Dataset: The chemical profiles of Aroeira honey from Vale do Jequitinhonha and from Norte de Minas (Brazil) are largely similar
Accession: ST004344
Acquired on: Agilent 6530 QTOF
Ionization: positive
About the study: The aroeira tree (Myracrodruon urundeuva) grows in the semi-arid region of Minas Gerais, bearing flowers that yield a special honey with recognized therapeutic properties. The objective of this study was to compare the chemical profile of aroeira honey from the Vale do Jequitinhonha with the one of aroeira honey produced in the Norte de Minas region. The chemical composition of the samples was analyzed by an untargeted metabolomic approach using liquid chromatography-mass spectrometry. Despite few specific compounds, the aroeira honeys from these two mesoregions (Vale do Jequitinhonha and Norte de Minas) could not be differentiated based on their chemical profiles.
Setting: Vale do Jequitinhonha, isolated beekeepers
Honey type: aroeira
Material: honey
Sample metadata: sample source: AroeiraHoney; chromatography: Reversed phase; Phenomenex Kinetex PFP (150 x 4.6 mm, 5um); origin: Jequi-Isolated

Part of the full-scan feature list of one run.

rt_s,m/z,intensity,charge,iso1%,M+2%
71,203.053,4.2e3,-,-,-
71,121.051,4.9e4,1,6,-
72,381.145,7.5e3,1,31,-
75,391.284,4.6e3,-,-,-
82,149.023,7.8e4,1,9,1
82,106.065,7.7e3,-,-,-
82,121.029,3.8e3,-,-,-
83,922.010,2.6e4,1,23,4
86,242.944,5.6e3,-,-,-
106,116.976,7.5e3,-,-,-
107,106.065,8.0e3,1,14,-
114,138.964,4.2e3,-,-,-
118,106.065,6.1e3,1,12,-
120,232.134,4.4e3,-,-,-
125,301.141,2.7e4,1,19,-
125,110.009,1.9e4,-,-,-
125,136.931,1.1e4,-,-,-
125,102.943,1.1e4,1,13,18
125,161.980,4.5e3,1,18,17
126,120.954,1.0e4,1,17,23
126,182.962,9.0e3,-,-,-
126,106.065,6.5e3,1,12,-
126,172.934,5.4e3,-,-,-
126,198.940,4.1e3,1,22,-
126,111.010,3.8e3,-,-,-
126,174.930,3.7e3,-,-,-
126,182.902,1.1e4,-,-,-
126,118.920,9.1e3,-,-,-
126,413.267,6.2e3,1,27,-
126,169.894,6.0e3,-,-,-
126,166.959,5.0e3,-,-,-
133,959.966,1.1e4,-,-,-
134,264.846,4.7e3,-,-,-
134,122.925,2.0e4,-,-,-
134,112.896,1.4e4,-,-,-
134,290.848,1.1e4,-,-,-
134,206.886,6.7e3,-,-,-
134,274.874,6.0e3,-,-,-
135,317.116,8.6e3,-,-,-
135,114.893,7.7e3,-,-,-
135,212.852,6.2e3,-,-,-
135,280.820,4.2e3,-,-,-
136,429.241,1.1e4,-,-,-
136,162.076,6.2e3,-,-,-
137,380.096,4.8e4,1,16,9
137,364.122,2.2e4,-,-,-
138,342.140,1.3e5,1,13,3
138,324.130,4.3e4,1,17,-
138,306.119,2.2e4,1,15,-
138,110.072,1.5e4,1,7,-
138,206.103,3.0e4,1,10,2
138,238.119,1.3e4,1,14,-
138,176.092,6.7e3,-,-,-
138,156.077,5.5e3,-,-,-
138,256.130,5.2e3,1,15,-
138,224.113,4.6e3,-,-,-
139,318.130,4.6e4,1,16,3
139,300.120,2.2e4,-,-,-
139,326.145,1.2e4,1,16,-
139,282.110,9.5e3,1,19,-
139,504.193,7.2e3,-,-,-
139,188.092,4.8e3,-,-,-
139,149.024,2.1e4,1,8,-
139,301.140,1.1e4,-,-,-
139,136.931,7.7e3,-,-,-
139,118.920,5.2e3,-,-,-
139,116.976,4.5e3,-,-,-
140,922.010,7.9e3,-,-,-
140,121.051,5.9e3,-,-,-
141,280.140,3.5e4,1,13,4
141,247.129,1.1e4,-,-,-
142,265.140,1.6e4,-,-,-
142,229.119,5.8e3,-,-,-
142,265.024,4.1e3,-,-,-
143,266.161,1.6e5,1,11,2
143,296.135,1.2e4,1,11,-
143,332.146,1.1e4,1,16,-
143,262.129,7.9e3,1,17,-
143,435.058,7.6e3,-,-,-
143,219.018,5.5e3,-,-,-
143,497.058,4.6e3,-,-,-
143,232.129,4.0e3,1,22,-
144,234.098,3.4e4,-,-,-
144,143.019,1.6e4,1,15,-
144,270.967,9.2e3,-,-,-
144,308.134,7.2e3,-,-,-
144,157.008,6.8e3,-,-,-
144,252.108,6.7e3,-,-,-
144,114.948,5.5e3,-,-,-
144,187.018,5.5e3,-,-,-
144,325.071,4.9e3,-,-,-
144,381.144,4.1e3,-,-,-
144,241.082,4.1e3,-,-,-
144,451.031,4.0e3,-,-,-
144,278.123,3.9e3,1,19,-
144,130.050,7.4e4,1,7,-
144,200.045,3.4e4,2,15,-
144,158.997,2.3e4,-,-,-
144,174.969,2.0e4,1,8,14
144,494.198,1.4e4,1,26,-
144,385.093,1.3e4,1,16,-
144,145.010,7.6e3,-,-,-
144,293.084,6.3e3,-,-,-
144,201.008,6.1e3,-,-,-
144,247.040,5.9e3,-,-,-
144,265.050,5.8e3,-,-,-
144,480.183,5.6e3,1,21,-
144,102.055,4.7e3,-,-,-
144,307.062,4.7e3,-,-,-
144,186.969,4.5e3,-,-,-
144,170.034,4.5e3,-,-,-
144,219.048,4.5e3,-,-,-
144,216.980,4.2e3,-,-,-
145,250.093,4.5e4,1,12,-
145,232.082,1.1e4,-,-,-
145,187.078,4.7e3,-,-,-
145,268.103,4.2e3,-,-,-
145,220.082,4.1e3,-,-,-
145,203.053,2.7e5,1,7,-
145,362.098,1.5e5,2,28,-
145,533.156,3.7e4,2,43,-
145,281.071,3.4e4,2,23,-
145,443.124,2.6e4,2,34,-
145,371.102,1.8e4,-,-,-
145,354.109,1.2e4,2,42,-
145,259.092,9.1e3,-,-,-
145,709.199,6.6e3,1,27,-
145,383.116,6.3e3,-,-,-
145,704.213,6.1e3,-,-,-
145,321.050,5.9e3,-,-,-
145,452.128,5.8e3,-,-,-
145,277.001,5.5e3,-,-,-
145,541.147,5.1e3,2,52,-
145,364.098,4.9e3,2,23,-
145,547.144,4.9e3,-,-,-
145,277.103,4.6e3,-,-,-
146,524.150,1.1e4,2,47,-
146,614.182,6.2e3,2,46,-
146,451.112,4.5e3,-,-,-
146,695.209,3.9e3,-,-,-
146,729.157,3.8e3,1,46,-
146,235.101,3.9e3,-,-,-
147,201.052,5.4e3,-,-,-
147,191.039,2.5e4,2,15,-
147,543.133,1.2e4,-,-,-
147,216.087,7.2e3,-,-,-
147,204.087,4.6e3,-,-,-
147,192.047,4.4e3,-,-,-
147,221.035,3.8e3,-,-,-
148,365.107,8.7e5,1,14,4
148,104.108,1.8e5,1,6,-
148,381.080,8.9e4,1,14,11
148,525.123,2.1e4,1,20,-
148,248.114,1.0e4,1,16,-
148,182.034,8.4e3,2,19,-
148,282.077,5.7e3,2,24,-
148,266.123,4.7e3,-,-,-
148,491.138,4.5e3,1,25,-
148,364.083,4.2e3,-,-,-
148,347.096,2.5e5,1,13,3
148,509.149,1.7e5,1,20,5
148,309.130,7.2e4,1,14,4
148,363.070,3.3e4,-,-,-
148,272.067,2.0e4,2,21,-
148,504.193,1.9e4,1,23,7
148,110.976,1.1e4,-,-,-
148,170.997,9.5e3,-,-,-
148,329.085,8.0e3,1,20,-
148,256.083,5.2e3,-,-,-
148,370.085,4.0e3,-,-,-
148,155.026,3.9e3,-,-,-
148,290.096,3.8e3,-,-,-
149,291.120,7.1e4,1,13,3
149,145.050,6.0e4,1,8,7
149,273.109,5.3e4,-,-,-
149,342.141,2.9e4,1,19,5
149,473.127,1.9e4,1,20,6
149,325.114,1.5e4,1,16,-
149,181.050,1.1e4,-,-,-
149,353.092,1.0e4,2,28,-
149,193.050,7.7e3,-,-,-
149,139.040,7.1e3,-,-,-
149,255.098,5.9e3,-,-,-
149,468.172,5.5e3,1,34,-
149,307.104,5.2e3,-,-,-
149,163.040,5.1e3,-,-,-
149,180.087,4.9e3,1,19,-
149,127.039,1.4e5,1,7,-
149,271.082,3.1e4,-,-,-
149,115.039,1.8e4,1,6,-
149,123.045,1.0e4,1,10,-
149,111.045,9.7e3,-,-,-
149,151.039,9.3e3,-,-,-
149,199.061,8.5e3,-,-,-
149,229.071,8.2e3,-,-,-
149,211.061,6.9e3,1,17,-
149,274.109,6.7e3,-,-,-
149,635.179,5.7e3,1,23,-
149,177.055,5.3e3,-,-,-
149,247.083,5.1e3,-,-,-
149,125.024,4.7e3,-,-,-
149,137.060,4.6e3,-,-,-
149,107.050,3.9e3,-,-,-
150,433.135,5.6e4,1,21,8
150,289.093,2.5e4,-,-,-
150,241.071,1.9e4,1,17,-
150,577.178,1.7e4,1,28,8
150,595.188,1.2e4,1,37,14
150,225.085,1.2e4,-,-,-
150,451.145,1.1e4,1,26,-
150,246.098,1.1e4,-,-,-
150,223.061,1.0e4,1,13,-
150,235.061,8.1e3,1,22,-
150,163.060,8.0e3,1,16,90
150,207.066,6.6e3,-,-,-
150,397.113,6.3e3,1,21,-
150,135.044,5.7e3,-,-,-
150,169.050,5.0e3,-,-,-
150,189.055,4.7e3,-,-,-
150,149.060,4.6e3,-,-,-
150,379.104,4.2e3,-,-,-
150,567.192,3.9e3,1,26,-
150,757.239,3.7e3,1,48,25
150,109.029,4.9e4,1,8,-
150,264.109,4.3e4,1,14,-
150,253.071,2.6e4,1,15,-
150,360.151,2.6e4,1,18,-
150,415.124,2.5e4,1,20,4
150,282.118,9.0e3,1,15,-
150,739.229,5.8e3,1,45,22
150,144.066,5.6e3,-,-,-
150,259.084,4.5e3,-,-,-
150,578.179,4.3e3,1,33,-
151,666.246,5.0e3,-,-,-
151,707.222,1.4e4,1,29,-
151,471.183,7.5e3,1,25,-
151,374.166,4.5e3,-,-,-
151,276.108,3.7e3,-,-,-
152,101.080,1.3e4,1,15,-
152,116.107,7.2e3,-,-,-
152,278.124,4.8e3,-,-,-
152,146.082,4.1e5,1,7,1
152,128.071,3.8e4,1,6,-
152,995.307,8.1e3,1,41,23
152,687.178,5.3e3,1,41,-
152,1157.361,4.3e3,1,46,27
152,129.073,3.9e3,-,-,-
153,833.255,1.8e4,1,33,16
154,671.201,5.9e4,1,27,10
154,292.087,7.8e3,-,-,-
154,328.107,6.7e3,-,-,-
154,185.043,4.9e3,-,-,-
155,851.265,1.4e4,1,38,22
155,1013.317,5.0e3,1,45,41
155,244.065,5.0e3,-,-,-
155,443.125,2.6e4,2,36,-
155,160.097,1.7e4,-,-,-
155,258.111,1.2e4,1,9,8
155,938.286,5.1e3,2,68,-
155,451.111,4.2e3,2,51,-
157,118.087,5.6e5,1,6,1
158,620.241,2.9e5,1,24,6
158,116.071,1.3e5,1,6,-
158,707.222,7.4e3,1,29,-
159,1036.306,1.2e4,2,78,-
159,1280.402,4.8e3,2,113,-
159,782.293,4.8e3,1,40,27
159,776.235,3.7e4,2,61,-
159,543.133,2.2e4,1,20,12
159,1028.319,1.8e4,2,86,-
159,784.222,1.3e4,2,65,-
159,709.198,8.6e3,1,27,-
159,1031.327,7.9e3,1,45,31
159,1020.329,6.4e3,2,101,-
160,527.160,3.6e5,1,19,5
160,1109.344,1.1e4,2,88,-
160,768.246,6.8e3,2,81,-
160,516.162,5.9e3,2,63,-
160,1117.331,4.8e3,2,102,-
160,689.212,6.9e4,1,28,10
160,524.151,3.3e4,2,45,-
160,857.261,1.5e4,2,74,-
160,532.137,6.3e3,2,52,-
160,865.248,6.3e3,2,58,-
160,1190.371,4.6e3,2,101,-
160,248.114,3.8e3,-,-,-
161,605.176,1.3e4,2,45,-
161,353.092,9.7e3,2,33,-
161,695.208,9.2e3,2,54,-
161,296.126,5.6e3,-,-,-
161,705.186,4.4e3,1,48,-
161,497.149,2.0e4,1,21,7
161,216.124,8.6e3,-,-,-
161,234.135,6.1e3,-,-,-
161,547.146,5.7e3,1,33,35
161,174.113,5.0e3,-,-,-
161,486.182,4.8e3,-,-,-
161,326.135,3.9e3,-,-,-
162,272.066,2.7e4,2,22,-
162,168.066,1.9e4,-,-,-
162,559.096,6.3e3,1,32,16
162,263.061,5.3e3,-,-,-
162,138.055,6.0e5,1,7,1
162,443.124,2.9e4,2,34,-
162,160.037,6.7e3,-,-,-
162,349.072,5.4e3,-,-,-
163,260.114,3.5e5,1,12,2
163,278.124,1.0e5,1,13,3
163,362.098,1.8e4,2,32,-
163,128.071,1.5e4,1,10,-
163,232.121,1.4e4,-,-,-
163,182.034,7.0e3,-,-,-
163,300.108,6.1e3,-,-,-
163,614.181,4.2e3,1,28,-
163,242.103,1.7e4,1,11,-
163,214.108,1.0e4,1,12,-
163,277.001,6.1e3,-,-,-
163,247.040,4.3e3,-,-,-
163,145.009,3.9e3,-,-,-
164,170.997,8.1e3,-,-,-
164,187.019,3.8e3,-,-,-
164,126.948,3.8e3,-,-,-
164,365.107,4.4e5,1,13,3
164,381.079,1.8e4,1,15,12
164,157.008,8.0e3,-,-,-
164,385.092,6.6e3,1,15,-
164,115.039,5.8e3,-,-,-
164,259.040,5.5e3,-,-,-
164,174.969,5.2e3,-,-,-
164,182.997,3.8e3,-,-,-
165,200.045,1.0e4,-,-,-
165,143.019,5.2e3,-,-,-
165,216.980,5.0e3,-,-,-
165,203.053,4.8e4,1,8,4
166,191.039,1.6e4,2,21,-
166,281.071,1.4e4,2,22,-
166,186.969,7.2e3,1,17,-
166,201.007,4.9e3,-,-,-
167,155.021,5.4e3,-,-,-
168,158.997,7.1e3,-,-,-
168,292.139,6.3e3,-,-,-
168,185.040,3.7e3,-,-,-
169,111.046,6.3e3,-,-,-
169,296.076,3.8e3,-,-,-
170,233.064,3.7e4,1,9,-
170,215.051,3.7e3,-,-,-
170,110.976,1.2e4,-,-,-
170,321.116,7.5e3,1,13,-
170,169.008,4.1e3,-,-,-
170,125.071,3.8e3,-,-,-
171,395.116,1.2e4,1,17,7
171,349.111,4.4e3,-,-,-
172,106.066,7.7e3,-,-,-
172,363.091,5.5e3,-,-,-
172,440.176,8.0e3,-,-,-
173,379.122,2.5e4,1,15,-
173,217.069,5.4e3,-,-,-
173,435.058,4.7e3,-,-,-
174,270.967,4.7e3,-,-,-
174,108.045,4.5e3,-,-,-
175,291.107,7.5e3,-,-,-
177,144.102,1.2e5,1,9,-
177,345.080,9.9e3,1,15,-
179,335.095,1.0e4,1,21,-
180,232.133,4.9e3,-,-,-
182,321.116,8.2e3,-,-,-
183,317.121,1.4e4,1,21,-
185,124.039,3.9e3,-,-,-
186,130.086,1.0e4,-,-,-
187,119.035,6.0e3,-,-,-
187,136.062,3.9e4,1,8,-
187,316.995,4.1e3,-,-,-
188,245.063,4.7e3,-,-,-
188,119.036,3.9e3,-,-,-
188,280.140,3.2e4,1,16,-
189,262.129,2.1e5,1,12,2
189,216.124,2.0e4,1,13,-
189,302.122,1.3e4,1,15,-
189,234.136,7.2e3,-,-,-
189,244.119,1.4e4,1,16,-
189,275.074,4.7e3,-,-,-
190,106.066,5.2e3,-,-,-
190,123.056,5.0e3,-,-,-
193,152.071,6.6e3,1,16,-
196,144.102,6.2e3,-,-,-
199,381.145,7.4e3,-,-,-
200,106.066,5.7e3,-,-,-
201,245.064,1.1e4,1,12,-
202,128.071,8.8e3,-,-,-
202,124.040,6.0e3,-,-,-
202,407.117,1.1e4,1,15,-
202,294.102,1.0e4,1,13,15
202,437.128,7.6e3,1,22,-
202,442.192,7.5e3,1,28,-
202,303.070,6.1e3,1,20,-
202,182.082,5.4e3,-,-,-
202,261.095,4.0e3,-,-,-
202,312.113,3.7e3,-,-,-
203,314.085,5.4e4,1,12,5
203,238.072,1.4e4,1,14,-
